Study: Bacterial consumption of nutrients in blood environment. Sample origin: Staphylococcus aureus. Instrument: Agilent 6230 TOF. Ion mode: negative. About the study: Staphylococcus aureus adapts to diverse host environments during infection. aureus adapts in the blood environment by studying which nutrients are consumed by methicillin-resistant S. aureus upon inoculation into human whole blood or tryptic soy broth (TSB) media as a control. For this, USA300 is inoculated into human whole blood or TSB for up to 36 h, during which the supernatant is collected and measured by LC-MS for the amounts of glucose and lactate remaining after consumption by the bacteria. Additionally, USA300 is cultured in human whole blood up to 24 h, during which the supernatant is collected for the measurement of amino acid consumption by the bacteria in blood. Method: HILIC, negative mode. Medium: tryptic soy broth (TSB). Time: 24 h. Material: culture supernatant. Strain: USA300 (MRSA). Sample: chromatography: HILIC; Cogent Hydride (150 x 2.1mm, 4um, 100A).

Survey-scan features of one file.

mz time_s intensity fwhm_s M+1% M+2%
545.280 304 9.1e4 7 - -
425.178 304 8.5e4 5 - -
231.098 304 7.7e4 11 - -
887.468 304 6.8e4 8 56 20
391.205 304 6.3e4 11 - -
523.216 304 6.2e4 7 - -
602.283 305 1.8e5 6 38 -
275.087 305 1.4e5 5 13 -
346.159 305 1.3e5 5 19 -
756.395 305 1.2e5 5 47 -
421.189 305 1.0e5 6 23 28
463.153 305 9.9e4 4 - -
261.073 305 9.1e4 5 - -
419.206 305 8.7e4 6 - -
618.265 305 7.8e4 4 - -
556.312 305 7.3e4 9 - -
544.258 305 6.0e4 4 - -
170.022 305 5.9e4 4 - -
463.230 305 5.4e4 6 - -
392.115 305 4.9e4 6 - -
332.150 306 1.6e5 4 - -
657.329 306 6.3e4 7 42 -
302.135 306 6.0e4 5 - -
643.322 306 5.7e4 7 - -
342.165 306 5.5e4 5 - -
247.093 307 1.1e5 5 - -
383.229 309 6.3e5 6 22 -
560.275 309 4.4e5 7 29 -
528.282 309 1.3e5 4 34 -
248.039 309 9.2e4 8 - -
318.164 309 7.9e4 7 19 -
217.116 309 6.4e4 7 - -
397.244 309 5.4e4 5 - -
134.046 310 3.4e5 4 - -
180.051 310 2.7e5 4 - -
159.076 310 9.3e4 4 9 -
173.092 310 7.4e4 3 - -
214.032 311 5.5e4 4 - -
236.014 311 5.0e4 4 - -
724.871 315 9.5e4 66 14 -
792.859 315 7.9e4 59 - -
295.051 315 4.9e4 5 - -
248.959 318 1.0e6 8 5 2
180.972 318 8.0e5 10 3 1
316.947 318 7.2e5 7 6 3
384.934 318 5.2e5 7 7 3
452.922 318 3.3e5 7 9 3
520.909 318 2.5e5 32 9 4
588.897 318 1.9e5 62 10 4
656.884 318 1.3e5 71 - -
184.058 318 1.2e5 6 8 -
252.045 318 7.1e4 6 - -
320.033 318 5.9e4 5 11 -
456.008 318 5.8e4 5 - -
388.020 318 5.4e4 5 - -
591.982 318 5.1e4 4 16 -
659.970 318 4.6e4 5 18 -
860.846 321 6.0e4 51 15 -
928.834 322 4.7e4 48 20 7
549.166 326 8.8e4 13 22 7
170.042 338 7.5e4 11 - -
156.026 365 1.1e5 23 - -
224.014 370 7.8e4 24 9 -
260.124 373 5.6e4 25 - -
112.039 376 7.1e4 72 - -
135.970 379 1.0e5 72 - -
144.922 385 1.6e5 56 - -
132.922 390 8.3e4 81 14 -
723.501 397 3.5e5 17 43 11
713.473 398 2.4e5 17 45 43
791.489 398 2.3e5 16 45 12
175.071 418 5.6e4 13 10 -
387.149 424 3.3e5 6 16 3
309.132 424 5.5e4 7 15 -
319.161 425 6.0e5 7 16 3
273.156 425 6.5e4 7 14 -
131.045 438 8.6e4 14 - -
795.180 447 6.6e4 11 30 19
711.219 448 9.1e4 10 28 9
196.071 462 5.5e4 15 15 4
128.958 487 3.0e5 105 - -
212.920 489 4.8e4 94 - -
966.000 495 4.3e5 221 - -
967.003 501 9.4e4 221 - -
196.946 514 8.6e4 121 - -
173.092 514 5.0e4 14 - -
949.669 522 1.2e5 13 57 19
1017.657 523 7.2e4 14 60 20
939.640 524 7.2e4 14 57 51
298.151 528 1.2e5 33 - -
366.138 529 6.7e4 39 - -
264.933 530 7.5e4 108 - -
119.035 540 1.4e5 110 8 -
214.047 541 7.8e4 10 7 4
233.100 542 5.4e4 34 15 -
279.108 543 1.3e5 33 18 -
242.113 543 8.2e4 22 14 -
180.972 545 1.2e5 54 4 -
728.343 549 6.4e4 10 44 17
112.039 549 5.9e4 102 - -
403.182 551 1.7e5 14 21 4
164.037 553 9.7e4 10 8 5
499.251 553 5.6e4 12 28 -
292.064 553 4.8e4 33 - -
543.277 556 3.3e5 11 29 7
506.236 559 1.7e5 11 30 6
480.131 559 4.7e4 50 - -
542.212 560 6.7e4 10 - -
317.145 563 3.7e5 9 16 -
353.122 565 5.0e4 10 18 38
265.093 570 6.2e5 10 14 2
339.106 570 1.9e5 8 15 35
379.086 570 1.9e5 7 15 2
303.129 570 1.1e5 10 15 -
586.283 571 2.9e5 11 32 8
301.070 571 1.8e5 8 16 32
613.265 571 1.4e5 9 32 12
503.192 571 8.6e4 7 23 10
541.229 571 5.6e4 7 29 -
292.105 576 1.3e5 10 14 35
256.129 576 1.2e5 10 14 -
559.236 577 1.3e5 13 29 8
355.102 577 9.1e4 13 16 37
319.125 578 9.9e4 11 15 -
549.215 582 1.6e5 9 29 7
321.080 583 1.3e5 21 - -
237.090 586 3.5e5 118 - -
243.064 586 8.6e4 18 13 33
269.080 589 7.9e5 27 15 33
471.202 589 2.3e5 29 25 -
279.108 589 1.8e5 21 15 2
1077.594 589 1.1e5 14 61 22
233.101 590 6.0e4 26 16 -
347.096 595 1.6e6 32 17 2
296.099 595 1.5e5 30 14 3
132.922 600 5.5e4 114 - -
414.198 601 2.1e5 9 22 4
351.091 602 8.8e4 13 16 -
180.972 606 5.7e4 67 - -
144.922 607 1.7e5 109 - -
134.865 609 1.1e5 104 - -
132.867 609 9.8e4 105 - -
628.307 611 1.6e5 11 37 8
399.154 615 1.2e5 11 22 33
461.181 616 7.3e4 19 25 -
337.075 617 4.0e5 17 14 2
259.059 617 2.2e5 16 12 33
135.970 618 1.2e5 113 - -
286.078 618 6.5e4 18 17 -
237.984 618 5.9e4 128 - -
626.297 620 4.5e5 12 35 -
134.890 624 6.9e4 94 - -
248.959 626 4.3e5 97 - -
197.962 626 7.2e4 49 - -
210.968 626 5.5e4 65 9 9
80.975 627 1.1e6 99 - -
82.971 627 3.8e5 99 - -
61.988 627 1.9e5 119 - -
102.956 629 5.8e4 95 - -
955.971 635 2.7e5 137 - -
330.077 635 6.3e4 21 - -
429.128 637 9.2e4 8 23 38
676.305 640 6.0e4 9 35 10
286.070 641 4.0e5 9 14 34
364.086 641 4.0e5 8 15 2
488.192 641 1.3e5 9 25 9
313.089 641 8.1e4 10 17 -
296.098 641 5.0e4 9 20 -
660.310 642 1.1e5 8 34 8
208.972 644 8.4e4 86 - -
532.236 648 1.2e5 6 25 7
300.086 651 4.5e5 6 15 32
378.102 651 2.5e5 8 16 3
275.123 651 1.6e5 6 15 -
502.208 651 1.4e5 6 25 10
327.105 651 9.7e4 7 17 -
580.309 657 9.6e5 5 30 7
818.406 657 5.2e4 6 47 16
638.268 657 4.7e4 6 31 35
698.310 659 9.8e4 9 35 -
373.065 665 9.9e4 26 15 7
170.943 665 6.6e4 26 - -
295.049 666 7.9e4 28 12 -
957.969 668 9.7e4 138 - -
96.960 671 1.8e5 62 - -
956.974 671 5.8e4 137 - -
263.090 679 2.5e5 5 13 38
341.107 679 1.5e5 5 13 -
465.213 679 1.0e5 5 24 9
673.316 682 7.1e4 4 34 -
190.038 683 4.1e5 7 9 34
392.160 683 3.7e5 6 19 7
687.419 683 2.5e5 5 41 -
217.057 683 1.4e5 7 8 -
629.308 683 4.9e4 4 - -
268.054 684 1.7e6 5 11 1
309.131 684 1.5e6 4 17 2
154.061 684 1.1e6 6 8 1
477.281 685 6.9e4 7 29 -
524.247 686 5.6e5 4 27 6
453.210 686 9.7e4 4 - -
173.103 686 7.2e4 5 - -
673.402 686 5.5e4 5 48 -
485.223 686 5.0e4 3 - -
574.335 687 3.7e6 4 33 7
688.331 687 3.2e5 3 37 9
387.224 687 2.6e5 5 20 -
812.433 687 1.2e5 4 44 17
746.355 687 8.6e4 4 46 -
423.233 687 5.0e4 6 - -
267.145 688 7.0e5 5 14 2
675.383 688 1.0e5 4 49 14
520.288 688 1.0e5 5 39 12
366.212 688 9.3e4 4 - -
381.139 688 8.7e4 4 - -
633.303 688 7.4e4 4 - -
373.206 688 7.2e4 3 - -
368.192 688 6.7e4 4 - -
661.366 688 6.0e4 5 - -
283.103 688 5.0e4 4 - -
555.350 689 1.0e6 4 32 -
395.204 689 3.2e5 5 22 8
359.228 689 2.4e5 4 - -
431.181 689 2.2e5 4 21 34
324.166 689 1.9e5 5 17 -
354.177 689 1.3e5 5 22 6
372.173 689 1.2e5 4 - -
338.182 689 1.1e5 5 17 -
420.234 689 1.1e5 5 - -
645.370 689 8.3e4 5 47 -
454.301 689 8.0e4 5 28 -
274.140 689 7.9e4 4 - -
509.197 689 7.9e4 4 - -
444.248 689 7.1e4 4 - -
357.249 689 6.0e4 5 22 -
294.158 689 5.9e4 4 - -
669.344 689 5.4e4 5 - -
258.181 690 4.8e5 5 15 -
345.212 690 1.5e5 9 22 -
511.323 690 9.1e4 4 31 -
617.312 690 7.4e4 4 42 -
315.202 690 6.5e4 10 - -
253.129 690 6.1e4 5 - -
329.218 690 5.5e4 5 20 -
343.233 690 4.7e4 5 20 -
158.980 691 7.1e4 5 - -
358.158 691 5.7e4 5 - -
364.198 692 1.6e6 5 22 3
244.165 692 5.1e5 5 14 -
478.191 692 7.6e4 6 27 -
465.246 692 6.9e4 7 34 -
259.077 692 5.9e4 6 22 -
331.197 694 9.4e4 6 19 -
487.287 695 3.8e5 7 26 -
547.288 695 1.7e5 7 32 -
277.187 695 1.1e5 8 13 -
295.049 695 9.7e4 9 12 40
131.081 695 8.9e4 10 8 -
435.235 695 7.6e4 10 27 -
305.078 695 6.6e4 12 13 -
642.293 695 6.5e4 9 35 -
373.192 695 5.4e4 8 23 -
405.178 695 4.8e4 8 - -
145.097 696 4.2e5 11 7 -
255.108 696 1.3e5 7 14 -
281.072 696 9.2e4 14 - -
527.317 696 6.1e4 8 38 -
237.090 697 8.4e5 20 11 6
291.202 697 3.1e5 9 16 -
451.230 697 1.7e5 8 32 -
180.972 697 9.8e4 18 5 -
191.102 697 8.4e4 13 11 -
301.187 697 6.7e4 7 19 -
154.061 698 1.2e5 12 - -
241.089 698 1.1e5 15 14 5
406.218 698 9.1e4 12 - -
181.073 698 8.7e4 12 9 28
632.340 698 7.9e4 7 38 11
343.127 700 2.9e5 18 15 34
331.163 700 1.3e5 5 16 -
246.145 701 5.6e5 7 14 2
282.121 701 2.5e5 6 14 34
225.098 701 1.5e5 7 12 -
360.138 701 9.2e4 7 - -
381.188 701 7.6e4 8 - -
526.250 701 5.7e4 13 - -
484.243 701 5.7e4 6 27 19
412.255 702 1.4e5 9 25 7
307.150 703 6.3e5 18 15 4
549.278 704 2.7e5 8 30 7
216.134 704 2.7e5 7 12 -
644.309 704 2.0e5 9 35 13
252.111 704 1.2e5 7 12 31
232.129 705 1.2e5 8 14 -
366.138 705 1.0e5 7 - -
330.127 705 7.0e4 7 - -
444.228 706 9.0e5 13 24 8
268.105 706 1.1e5 8 - -
545.259 706 8.3e4 17 - -
855.493 706 4.7e4 10 49 23
558.221 707 1.7e5 8 27 10
480.205 707 1.3e5 9 24 39
373.065 707 6.9e4 26 - -
682.326 707 5.6e4 12 36 -
421.143 709 1.3e5 16 18 4
135.970 709 6.4e4 51 - -
302.100 712 5.4e4 7 11 -
515.265 713 8.4e4 12 31 -
170.832 718 3.5e5 8 6 85
168.835 718 2.4e5 8 - -
174.827 718 1.4e5 8 - -
483.292 725 8.2e4 14 26 5
469.277 735 9.3e4 15 26 6
718.352 736 7.5e4 8 39 12
677.336 742 4.2e5 7 37 9
80.975 747 1.4e6 48 - -
160.841 747 5.0e5 34 3 97
164.835 747 1.5e5 34 - -
300.122 750 1.4e5 8 15 35
327.141 750 4.9e4 7 16 -
378.138 751 1.8e5 8 18 3
96.960 752 2.8e5 23 - -
652.341 765 2.1e5 4 34 9
318.133 765 1.8e5 5 16 33
870.413 765 1.1e5 4 46 18
659.372 765 7.3e4 5 35 -
515.319 765 6.1e4 5 32 -
801.409 765 5.8e4 5 41 12
282.156 766 2.3e5 4 15 -
396.149 766 9.2e4 5 - -
629.361 766 5.1e4 5 35 -
373.065 768 7.5e4 27 14 7
395.240 768 6.5e4 5 - -
431.217 768 5.1e4 5 26 35
248.959 769 4.3e5 13 5 1
492.293 769 1.3e5 4 29 5
516.231 773 3.1e5 5 29 5
647.272 774 9.3e4 5 33 12
629.351 782 7.6e4 5 34 10
1149.580 788 1.2e5 7 64 21
306.936 788 1.0e5 34 14 -
178.976 788 9.0e4 19 5 -
206.971 789 7.9e4 19 5 -
230.954 789 6.5e4 23 - -
228.967 789 4.9e4 13 - -
256.954 790 2.5e5 22 10 -
240.959 791 9.9e4 37 10 8
290.941 794 7.9e4 41 - -
259.815 823 5.1e4 139 - -
255.821 824 1.5e5 139 - -
257.818 826 1.4e5 139 - -
205.839 832 4.7e4 142 - -
172.830 922 4.6e4 117 - -
162.838 925 4.7e5 139 3 -
170.832 925 6.0e4 116 - -
160.841 928 5.0e5 139 - -
164.835 928 1.5e5 139 - -
197.962 939 1.2e5 17 - -
